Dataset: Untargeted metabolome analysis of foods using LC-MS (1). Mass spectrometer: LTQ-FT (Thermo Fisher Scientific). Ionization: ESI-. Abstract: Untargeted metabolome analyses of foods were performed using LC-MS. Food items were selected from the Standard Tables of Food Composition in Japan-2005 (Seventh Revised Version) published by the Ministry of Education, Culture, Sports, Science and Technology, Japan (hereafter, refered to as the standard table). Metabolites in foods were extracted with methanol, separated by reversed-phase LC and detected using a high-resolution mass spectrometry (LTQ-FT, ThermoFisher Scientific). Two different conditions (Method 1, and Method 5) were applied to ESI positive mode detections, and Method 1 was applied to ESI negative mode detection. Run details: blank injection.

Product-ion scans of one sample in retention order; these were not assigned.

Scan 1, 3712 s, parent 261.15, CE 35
strong (>30%): 243.14
weak (<5%): 245.07

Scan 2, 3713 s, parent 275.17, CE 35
strong (>30%): 257.15

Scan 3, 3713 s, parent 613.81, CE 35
strong (>30%): 305.12 440.42 455.32 469.21 479.70 517.22 525.66 534.47 554.62 564.69 567.96 568.56 586.73 595.38 596.97 610.02
medium (5-30%): 411.49 421.30 456.47 467.00 545.01 599.13

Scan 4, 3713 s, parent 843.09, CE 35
strong (>30%): 543.49 775.28 784.95 788.94 808.05 809.13 833.98
medium (5-30%): 639.03 774.45 796.46 826.15

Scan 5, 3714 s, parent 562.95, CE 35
strong (>30%): 516.91 517.82 527.34 540.63 542.83 545.00 554.59 557.14
medium (5-30%): 211.34 218.18 282.43 351.94 458.28 458.96 490.98 504.89 515.49 518.80 526.58 539.60 546.01 563.23

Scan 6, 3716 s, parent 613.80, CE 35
strong (>30%): 557.32 568.16 570.18 595.24
medium (5-30%): 442.27 447.50 469.23 491.48 508.85 524.01 532.02 542.76 546.02 567.07 571.98 578.38 596.22 606.69
weak (<5%): 470.39 499.28

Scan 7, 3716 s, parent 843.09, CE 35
strong (>30%): 729.14 824.87 825.78 832.69
medium (5-30%): 530.05 668.85 701.90 720.97 732.99 740.23 770.92 780.23 783.00 789.62 795.22 807.17 840.59

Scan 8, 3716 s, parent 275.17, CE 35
strong (>30%): 257.23
weak (<5%): 259.31

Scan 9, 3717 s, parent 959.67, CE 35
strong (>30%): 918.46 923.60 941.81 945.41 955.46
medium (5-30%): 628.49 709.57 830.68 914.98 916.02

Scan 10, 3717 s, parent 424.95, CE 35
strong (>30%): 379.12
medium (5-30%): 209.13 289.36 296.30 315.88 325.06 335.08 353.46 357.13 361.35 363.17 366.42 380.10 381.36 388.03 389.29 394.29 402.20 405.02 407.02 408.32 420.51

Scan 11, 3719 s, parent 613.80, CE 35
strong (>30%): 363.23 505.33 567.55 568.24 575.46 590.95 594.37 595.07 596.84 598.81
medium (5-30%): 244.81 272.04 358.24 446.40 466.61 496.14 517.10 537.25 549.87 569.11 570.19 585.08

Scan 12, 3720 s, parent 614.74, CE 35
strong (>30%): 191.33 328.91 546.32 568.80 573.15 577.65 596.96
medium (5-30%): 215.07 243.82 245.06 325.09 440.22 489.01 503.83 518.36 533.67 567.76 570.76 571.66 591.04 603.73 605.11

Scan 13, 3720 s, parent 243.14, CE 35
strong (>30%): 183.17 199.10 225.07 227.17
medium (5-30%): 74.93 92.97 149.05 154.92 174.90 181.28 197.20 207.01 215.31 225.89
weak (<5%): 129.03 171.21 209.14 211.15 222.97

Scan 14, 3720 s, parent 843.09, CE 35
strong (>30%): 316.74 534.60 685.09 727.65 813.01 824.87 842.86
medium (5-30%): 741.09 755.39

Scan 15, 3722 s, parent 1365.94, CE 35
strong (>30%): 1247.45

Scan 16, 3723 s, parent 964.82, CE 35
strong (>30%): 946.88 956.88
medium (5-30%): 721.08 836.79 879.43

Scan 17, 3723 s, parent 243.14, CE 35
strong (>30%): 183.24 199.16 225.18 227.10
medium (5-30%): 74.73 181.19 197.23 207.23 215.24
weak (<5%): 93.04 129.13 130.91 149.09 174.63 179.19 223.50 226.09

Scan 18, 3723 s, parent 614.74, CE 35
strong (>30%): 337.21 373.32 441.34 525.34 551.90 556.11 568.26 569.37 571.01 578.38 591.40 596.87 608.32
medium (5-30%): 255.27 313.17 326.12 412.30 530.30 539.06 546.43 598.17 600.22

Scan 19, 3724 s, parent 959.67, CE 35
strong (>30%): 806.82 899.88 921.09 936.82 940.44 941.23
medium (5-30%): 891.68 923.19 928.55

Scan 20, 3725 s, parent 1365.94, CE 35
strong (>30%): 1337.13 1344.26 1363.50

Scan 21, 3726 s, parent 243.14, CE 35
strong (>30%): 183.14 199.10 225.16 227.19
medium (5-30%): 74.85 92.83 127.15 128.98 175.08 180.90 196.99 207.07 215.17 226.13
weak (<5%): 113.16 164.98 189.12 205.19 237.10

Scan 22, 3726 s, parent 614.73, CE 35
strong (>30%): 540.66 546.21 568.12 568.91 570.23 570.99 595.96 597.25
medium (5-30%): 277.37 348.89 454.37 455.48 461.45 468.40 510.42 554.27 556.78 579.04 580.46 599.96

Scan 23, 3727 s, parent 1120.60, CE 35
strong (>30%): 1076.09 1102.86

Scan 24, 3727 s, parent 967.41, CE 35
strong (>30%): 597.06 641.00 807.12 948.86 950.46
medium (5-30%): 795.00 884.18 910.86 920.97

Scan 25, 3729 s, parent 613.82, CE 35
strong (>30%): 325.39 467.27 529.49 535.41 545.55 549.10 558.20 567.53 569.05 575.91 576.99 595.22 597.05
medium (5-30%): 315.04 386.58 397.39 528.23 554.55 570.24 577.98 604.96 613.71

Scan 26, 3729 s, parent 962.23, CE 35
strong (>30%): 395.38 916.03 926.53 938.47 944.28
medium (5-30%): 832.26 947.39

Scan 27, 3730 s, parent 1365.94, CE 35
strong (>30%): 529.71

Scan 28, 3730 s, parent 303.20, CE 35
strong (>30%): 285.26

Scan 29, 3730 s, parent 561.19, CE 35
strong (>30%): 261.01 391.50 398.36 409.20 450.17 464.56 465.25 513.12 515.11 542.86 543.72
medium (5-30%): 284.48 441.39 446.08 461.34 471.32 525.40 537.95 541.23 544.67

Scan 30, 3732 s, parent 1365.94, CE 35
strong (>30%): 1319.82

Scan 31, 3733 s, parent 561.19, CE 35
strong (>30%): 471.36 473.06 514.91 543.13
medium (5-30%): 195.04 197.08 322.93 411.48 414.95 465.27 487.17 493.20 514.05 517.07 517.95 538.71 544.77 552.83

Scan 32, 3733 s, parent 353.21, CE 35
strong (>30%): 335.28
medium (5-30%): 307.08 308.88 336.40 337.36
weak (<5%): 182.97 240.03 257.39 269.26 316.69 317.44 326.20

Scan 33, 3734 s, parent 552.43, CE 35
strong (>30%): 221.91 456.12 461.25 467.46 471.22 506.89 508.47 514.23 516.11 535.11
medium (5-30%): 292.95 340.17 418.32 454.33 468.74 485.06 488.14 490.90 506.19 509.40 517.48 534.11

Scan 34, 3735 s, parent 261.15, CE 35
strong (>30%): 243.19

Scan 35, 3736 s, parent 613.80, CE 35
strong (>30%): 452.93 471.05 497.29 517.43 526.08 567.59 568.40 578.42 594.66 595.91 604.10
medium (5-30%): 387.34 423.33 451.29 505.96 507.08 516.10 526.87 555.68 566.96

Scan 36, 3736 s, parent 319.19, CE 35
strong (>30%): 301.18
medium (5-30%): 207.19 241.30 257.25 283.17
weak (<5%): 275.14 302.02

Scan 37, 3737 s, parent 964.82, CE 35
strong (>30%): 686.60 804.62 846.20 902.76 928.95 963.28
medium (5-30%): 312.88 704.25 947.09

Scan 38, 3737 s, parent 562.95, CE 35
strong (>30%): 218.11 420.17 457.56 478.89 493.42 495.03 516.80 517.60 519.15 543.61 545.38
medium (5-30%): 348.38 359.95 384.35 448.35 452.81 467.48 485.28 490.30 524.02 544.35 553.84

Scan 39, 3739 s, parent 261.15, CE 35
strong (>30%): 243.15

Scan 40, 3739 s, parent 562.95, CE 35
strong (>30%): 242.83 406.89 433.02 459.13 465.70 507.68 517.30 562.78
medium (5-30%): 355.86 378.65 385.14 409.12 419.28 427.23 453.20 466.35 472.02 488.99 490.28 527.28 544.66 554.78

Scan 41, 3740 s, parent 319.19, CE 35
strong (>30%): 301.19
medium (5-30%): 241.03 257.23 283.29
weak (<5%): 273.42

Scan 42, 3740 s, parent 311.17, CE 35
strong (>30%): 183.09 293.00
medium (5-30%): 184.01 265.25 266.80 267.41 293.92 295.05 311.28
weak (<5%): 126.90 223.15 243.03 247.25 249.35 296.06

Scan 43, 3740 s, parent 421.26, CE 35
strong (>30%): 341.50 357.27 375.12 403.12
medium (5-30%): 183.04 204.95 233.04 258.99 272.94 320.62 325.54 330.33 339.20 350.77 352.97 357.90 363.93 373.12 376.79 380.60 385.44 388.90

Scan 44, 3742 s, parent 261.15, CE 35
strong (>30%): 243.13

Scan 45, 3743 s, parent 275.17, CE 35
strong (>30%): 257.24

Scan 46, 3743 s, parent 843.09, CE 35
strong (>30%): 474.16 623.21 747.25 761.57 795.00 796.77 820.80 824.80
medium (5-30%): 675.19 778.77 781.23 782.07

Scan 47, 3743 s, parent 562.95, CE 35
strong (>30%): 326.95 329.22 512.43 516.55 517.96 518.72 519.38 525.92 544.44 545.26
medium (5-30%): 187.21 220.06 255.03 393.18 433.36 456.99 470.15 495.22 500.07 501.31 517.22 527.28

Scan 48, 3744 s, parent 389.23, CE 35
strong (>30%): 293.02 343.05 353.07 371.19
medium (5-30%): 233.15 247.20 261.25 275.02 298.59 303.40 311.47 329.24 331.04 344.36 345.24 351.20 354.90 356.87 362.18 365.25 371.99 373.26

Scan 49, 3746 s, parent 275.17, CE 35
strong (>30%): 257.15

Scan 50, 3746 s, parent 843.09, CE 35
strong (>30%): 635.50 659.15 673.93 719.52 758.87 797.21 799.83 807.24 810.19 815.36 824.61 842.90
medium (5-30%): 573.16 611.21 825.52

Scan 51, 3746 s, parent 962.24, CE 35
strong (>30%): 905.23 943.66 962.38
medium (5-30%): 955.63 959.04

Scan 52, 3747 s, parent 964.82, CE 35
strong (>30%): 620.37 623.57 740.03 781.38 806.97 812.89 904.76 905.87 908.47 919.40 923.79 946.79
medium (5-30%): 584.26 901.94 933.46

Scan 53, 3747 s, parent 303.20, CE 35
strong (>30%): 285.23
weak (<5%): 241.43 259.12 287.17

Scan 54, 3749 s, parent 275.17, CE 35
strong (>30%): 257.20

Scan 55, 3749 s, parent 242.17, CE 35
strong (>30%): 181.14 225.25
medium (5-30%): 224.27

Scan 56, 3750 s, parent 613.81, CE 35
strong (>30%): 308.97 517.42 551.54 552.71 557.34 567.18 569.89 595.03 596.09
medium (5-30%): 458.25 513.92 522.84 538.43 540.32 545.81 555.36 568.14 575.15 578.58 593.70 597.22 605.01

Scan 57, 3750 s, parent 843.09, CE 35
strong (>30%): 796.99 815.43 819.35 829.73
medium (5-30%): 311.52 452.26 587.05 597.03 662.26 714.89 753.52 785.70 797.92 799.96

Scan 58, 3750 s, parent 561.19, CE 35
strong (>30%): 462.24 515.09 543.15
medium (5-30%): 373.15 376.98 387.45 457.45 465.37 470.67 483.89 484.99 489.04 494.33 507.41 518.29 519.21 520.26 525.15 526.42 541.39 560.89
weak (<5%): 389.01

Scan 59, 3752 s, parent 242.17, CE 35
strong (>30%): 181.12 225.16
medium (5-30%): 224.16

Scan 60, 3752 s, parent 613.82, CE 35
strong (>30%): 327.28 465.76 557.40 576.96 578.04 591.01 594.91 595.84
medium (5-30%): 314.85 391.23 443.00 484.09 500.22 516.96 528.13 549.69 563.77 566.83 568.99 570.20 575.95 594.05

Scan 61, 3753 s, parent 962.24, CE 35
strong (>30%): 829.91 874.70 915.83 917.65
medium (5-30%): 752.87 943.94

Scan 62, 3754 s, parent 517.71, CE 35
strong (>30%): 446.23 454.27 469.99 471.38 482.16 494.22 500.14 508.41
medium (5-30%): 245.18 345.26 386.22 411.55 430.00 439.51 445.05 455.48 462.62 473.22 481.04 487.07 507.43 517.80

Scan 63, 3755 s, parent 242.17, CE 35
strong (>30%): 181.13 225.21
medium (5-30%): 224.31
